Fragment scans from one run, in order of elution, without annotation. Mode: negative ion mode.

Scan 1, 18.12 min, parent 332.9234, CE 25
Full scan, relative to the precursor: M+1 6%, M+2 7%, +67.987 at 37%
112.9849[100]
133.9515[5]
180.9729[11]
192.2428[6]
249.0479[6]
265.1486[10]
306.6656[5]

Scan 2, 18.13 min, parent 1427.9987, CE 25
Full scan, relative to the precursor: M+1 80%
78.9582[29]
103.8832[22]
155.8073[28]
207.1090[27]
253.2169[41]
281.2501[100]
312.2469[24]
417.2444[31]

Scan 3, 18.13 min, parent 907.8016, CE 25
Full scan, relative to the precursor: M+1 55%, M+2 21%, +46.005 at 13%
89.0179[68]
99.9384[68]
666.0151[100]
713.3237[73]
722.4029[98]
744.3877[77]
807.6661[81]

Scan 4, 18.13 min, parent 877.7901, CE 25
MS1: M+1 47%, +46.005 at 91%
75.3250[74]
90.6384[100]
198.6493[94]
203.3275[76]

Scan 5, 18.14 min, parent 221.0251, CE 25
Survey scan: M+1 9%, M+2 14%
133.0441[18]
177.0350[86]
221.0255[100]

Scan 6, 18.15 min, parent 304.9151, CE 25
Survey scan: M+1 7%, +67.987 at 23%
79.6794[9]
83.3325[10]
103.5447[10]
146.9607[14]
174.9558[100]
243.6534[9]
269.6031[10]

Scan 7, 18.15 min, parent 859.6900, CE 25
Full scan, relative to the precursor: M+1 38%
88.1020[23]
168.0440[31]
474.8951[29]
799.6619[100]

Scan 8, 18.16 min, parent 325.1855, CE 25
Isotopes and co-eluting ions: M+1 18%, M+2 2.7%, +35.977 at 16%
104.9530[2]
238.2066[2]
242.9027[2]
325.1853[100]

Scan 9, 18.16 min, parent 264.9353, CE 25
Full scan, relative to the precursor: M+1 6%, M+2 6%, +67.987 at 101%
79.7757[5]
96.9594[7]
112.9849[100]
114.4460[5]
245.5299[5]

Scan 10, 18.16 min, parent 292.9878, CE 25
78.9233[8]
89.0235[65]
97.9130[9]
108.1173[9]
157.0120[59]
220.1475[21]
221.1547[70]
236.1060[100]

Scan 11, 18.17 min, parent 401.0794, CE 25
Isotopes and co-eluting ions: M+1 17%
112.9848[100]
129.9138[16]
159.8018[12]
226.8426[13]
229.7891[18]
313.0990[28]
331.1104[41]
357.0877[40]

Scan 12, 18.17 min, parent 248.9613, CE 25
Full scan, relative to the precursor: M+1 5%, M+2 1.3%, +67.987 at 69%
112.9849[100]

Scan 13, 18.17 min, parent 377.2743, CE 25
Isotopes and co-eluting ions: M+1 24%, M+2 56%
104.9532[100]
104.9608[57]
160.0666[48]
186.8577[49]

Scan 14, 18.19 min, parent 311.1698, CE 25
146.9609[8]
174.9559[100]
311.1696[82]

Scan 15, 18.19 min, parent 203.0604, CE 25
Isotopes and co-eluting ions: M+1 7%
114.9381[22]
118.9659[13]
156.9990[7]
158.9977[5]
160.8928[11]
161.0130[100]
203.0605[32]

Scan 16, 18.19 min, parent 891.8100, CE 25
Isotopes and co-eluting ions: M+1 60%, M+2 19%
90.0630[77]
106.8481[100]
186.2372[86]
738.5402[96]

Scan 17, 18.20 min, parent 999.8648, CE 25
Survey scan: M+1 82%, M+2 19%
83.1108[77]
100.9338[68]
240.1654[82]
270.2650[77]
338.0616[71]
820.5156[89]
874.9931[100]

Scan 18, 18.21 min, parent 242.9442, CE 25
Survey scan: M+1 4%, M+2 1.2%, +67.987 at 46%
146.9608[24]
174.9559[100]

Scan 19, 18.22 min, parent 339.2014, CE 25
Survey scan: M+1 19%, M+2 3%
203.0042[2]
203.9363[3]
216.9782[3]
339.2010[100]

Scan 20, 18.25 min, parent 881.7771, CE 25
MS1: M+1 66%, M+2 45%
87.2992[64]
97.8381[45]
111.2146[48]
215.6613[100]
232.3251[57]
288.3049[56]
301.9078[70]
392.6332[48]
571.0758[57]

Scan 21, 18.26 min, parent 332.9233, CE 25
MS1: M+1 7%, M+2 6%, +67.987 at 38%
112.9849[100]
180.9731[10]
265.1494[24]
287.9401[6]

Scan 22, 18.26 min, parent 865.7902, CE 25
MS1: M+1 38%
162.0592[84]
227.7370[78]
270.1408[86]
684.4750[100]

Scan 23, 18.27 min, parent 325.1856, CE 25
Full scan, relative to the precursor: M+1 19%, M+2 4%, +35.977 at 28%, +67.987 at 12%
77.9433[1]
189.0079[3]
219.2939[1]
325.1855[100]

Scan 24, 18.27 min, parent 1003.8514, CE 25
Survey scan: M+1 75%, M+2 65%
78.0349[69]
190.0114[75]
202.8622[78]
216.0764[100]
246.7852[85]
285.6906[87]
303.0512[92]
406.6509[83]
493.6604[78]

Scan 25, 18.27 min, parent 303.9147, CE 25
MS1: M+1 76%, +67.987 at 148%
76.3163[46]
95.1068[42]
218.7065[47]
235.9278[100]

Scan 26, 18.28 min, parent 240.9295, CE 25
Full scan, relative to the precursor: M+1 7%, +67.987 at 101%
104.9532[100]
112.9848[10]
173.1182[17]
208.2069[8]

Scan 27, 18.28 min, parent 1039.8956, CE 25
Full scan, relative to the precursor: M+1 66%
197.7717[42]
261.0149[44]
301.9467[100]
567.3204[41]
809.3713[45]

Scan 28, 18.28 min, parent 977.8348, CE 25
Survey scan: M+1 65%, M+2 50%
127.7598[69]
127.7703[78]
165.6411[75]
217.8103[100]
260.5132[70]
296.4201[68]
445.2135[69]

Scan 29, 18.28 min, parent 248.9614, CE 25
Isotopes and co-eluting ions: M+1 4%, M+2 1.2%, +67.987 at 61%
112.9849[100]

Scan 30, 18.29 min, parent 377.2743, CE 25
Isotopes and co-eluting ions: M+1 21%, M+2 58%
98.6809[55]
104.9529[81]
138.5463[56]
149.2106[74]
149.7352[52]
216.7875[100]

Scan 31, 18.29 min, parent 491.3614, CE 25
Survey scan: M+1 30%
79.5144[95]
100.2498[100]
131.0640[86]

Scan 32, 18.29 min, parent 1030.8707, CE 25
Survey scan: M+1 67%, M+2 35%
313.7396[90]
351.1229[90]
525.4476[80]
777.7094[100]

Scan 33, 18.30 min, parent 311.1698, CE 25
146.9609[7]
174.9559[87]
311.1696[100]

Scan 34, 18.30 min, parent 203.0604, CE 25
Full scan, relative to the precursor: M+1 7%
99.9247[5]
114.9378[19]
118.9657[11]
156.9991[8]
160.8926[14]
161.0129[100]
203.0605[28]

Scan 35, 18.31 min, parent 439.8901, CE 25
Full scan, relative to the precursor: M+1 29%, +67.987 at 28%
75.9751[27]
92.0872[28]
142.8855[28]
215.0203[63]
226.8160[29]
235.9268[100]
311.9976[31]

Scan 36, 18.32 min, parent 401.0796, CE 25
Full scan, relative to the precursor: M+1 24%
112.9850[100]
217.8296[22]
313.1017[37]
331.1107[74]
357.0907[42]

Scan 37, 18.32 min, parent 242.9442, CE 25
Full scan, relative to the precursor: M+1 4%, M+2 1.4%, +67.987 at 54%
146.9608[25]
174.9559[100]

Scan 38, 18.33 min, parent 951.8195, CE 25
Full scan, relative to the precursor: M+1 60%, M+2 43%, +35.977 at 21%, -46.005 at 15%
175.0401[91]
219.1393[100]
600.4862[93]
777.2631[89]

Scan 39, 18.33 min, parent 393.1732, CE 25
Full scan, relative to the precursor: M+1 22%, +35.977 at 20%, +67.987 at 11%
107.1341[13]
189.0090[14]
321.8130[15]
325.1855[100]

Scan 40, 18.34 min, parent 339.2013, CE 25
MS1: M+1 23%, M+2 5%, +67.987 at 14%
112.9845[2]
196.2505[2]
203.9373[5]
302.7140[2]
339.2009[100]

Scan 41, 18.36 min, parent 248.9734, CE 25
112.9849[100]
248.9740[65]

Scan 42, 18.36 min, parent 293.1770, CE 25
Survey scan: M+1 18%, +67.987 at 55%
89.0236[53]
156.9984[9]
157.0116[57]
220.1472[16]
221.1554[82]
236.1062[100]
293.1792[56]

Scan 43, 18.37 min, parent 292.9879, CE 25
89.0235[43]
112.9850[11]
157.0118[68]
220.1481[19]
221.1551[86]
236.1064[100]

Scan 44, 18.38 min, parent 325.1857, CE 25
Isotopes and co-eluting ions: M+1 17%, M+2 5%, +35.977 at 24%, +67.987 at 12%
90.9755[1]
104.9526[1]
107.8518[1]
144.9041[1]
189.0073[2]
264.7867[1]
279.8547[1]
325.1856[100]

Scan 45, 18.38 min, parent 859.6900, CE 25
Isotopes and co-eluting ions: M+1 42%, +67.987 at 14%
168.0427[38]
326.9846[16]
527.8226[15]
799.6756[100]
836.2665[19]

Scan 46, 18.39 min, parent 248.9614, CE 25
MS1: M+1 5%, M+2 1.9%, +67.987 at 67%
112.9849[100]

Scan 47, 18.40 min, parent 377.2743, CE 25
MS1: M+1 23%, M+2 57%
78.6285[41]
97.9743[39]
104.9529[100]
165.2434[40]
178.6457[40]
217.4286[48]
307.6385[48]

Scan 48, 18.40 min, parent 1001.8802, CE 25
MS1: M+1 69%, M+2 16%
132.9575[35]
166.9497[36]
172.7981[33]
301.9471[100]
379.1310[35]
559.3349[40]

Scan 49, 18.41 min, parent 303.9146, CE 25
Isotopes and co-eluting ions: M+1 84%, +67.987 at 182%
77.7834[56]
113.8262[60]
150.9515[78]
158.5924[54]
214.2551[59]
235.9255[100]
252.7033[54]

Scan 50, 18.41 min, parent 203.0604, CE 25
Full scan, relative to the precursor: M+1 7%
114.9382[24]
115.9201[4]
118.9657[7]
156.9995[6]
160.8929[12]
161.0129[100]
203.0605[25]

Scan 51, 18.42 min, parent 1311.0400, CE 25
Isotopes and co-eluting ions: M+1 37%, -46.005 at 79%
139.0702[48]
163.9231[50]
191.0325[56]
301.8985[100]
662.6589[53]

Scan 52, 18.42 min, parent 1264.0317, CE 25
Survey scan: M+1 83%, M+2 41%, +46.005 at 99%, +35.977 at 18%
381.7036[57]
464.0396[65]
465.6676[71]
531.4602[58]
863.6675[100]
895.6903[84]
1233.1499[62]

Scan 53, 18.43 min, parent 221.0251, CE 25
153.0170[13]
177.0347[94]
200.7991[11]
217.8186[15]
221.0252[100]

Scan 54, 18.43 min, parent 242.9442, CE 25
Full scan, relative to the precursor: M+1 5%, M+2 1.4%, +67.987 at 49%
146.9608[25]
174.9559[100]

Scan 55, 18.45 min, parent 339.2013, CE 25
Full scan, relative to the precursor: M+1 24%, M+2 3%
112.9853[2]
203.9363[3]
271.2329[2]
339.2010[100]

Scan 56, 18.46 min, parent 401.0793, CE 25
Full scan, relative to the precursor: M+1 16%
112.9849[100]
138.8548[17]
331.1106[54]
357.0895[51]

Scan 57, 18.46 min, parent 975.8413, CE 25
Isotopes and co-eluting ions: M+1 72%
143.9631[51]
301.9525[100]
354.2144[56]
418.4706[52]
815.7065[63]

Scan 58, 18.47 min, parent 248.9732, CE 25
112.9849[100]
248.9740[53]

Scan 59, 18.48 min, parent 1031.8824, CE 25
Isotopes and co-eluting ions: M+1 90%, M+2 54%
250.1143[75]
535.4016[73]
652.2173[83]
798.9999[100]

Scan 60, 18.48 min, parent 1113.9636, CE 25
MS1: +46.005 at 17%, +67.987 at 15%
384.7109[31]
393.6524[31]
745.6184[100]
1113.9792[34]

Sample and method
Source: Homo sapiens
Acquired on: ABI Sciex 6600 TripleTOF
Preparation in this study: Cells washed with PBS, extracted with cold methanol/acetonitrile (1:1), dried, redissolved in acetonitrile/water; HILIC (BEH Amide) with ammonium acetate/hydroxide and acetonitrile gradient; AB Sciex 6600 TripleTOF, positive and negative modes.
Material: Cultured cells
Genotype: circLARP2 knockout
Strain: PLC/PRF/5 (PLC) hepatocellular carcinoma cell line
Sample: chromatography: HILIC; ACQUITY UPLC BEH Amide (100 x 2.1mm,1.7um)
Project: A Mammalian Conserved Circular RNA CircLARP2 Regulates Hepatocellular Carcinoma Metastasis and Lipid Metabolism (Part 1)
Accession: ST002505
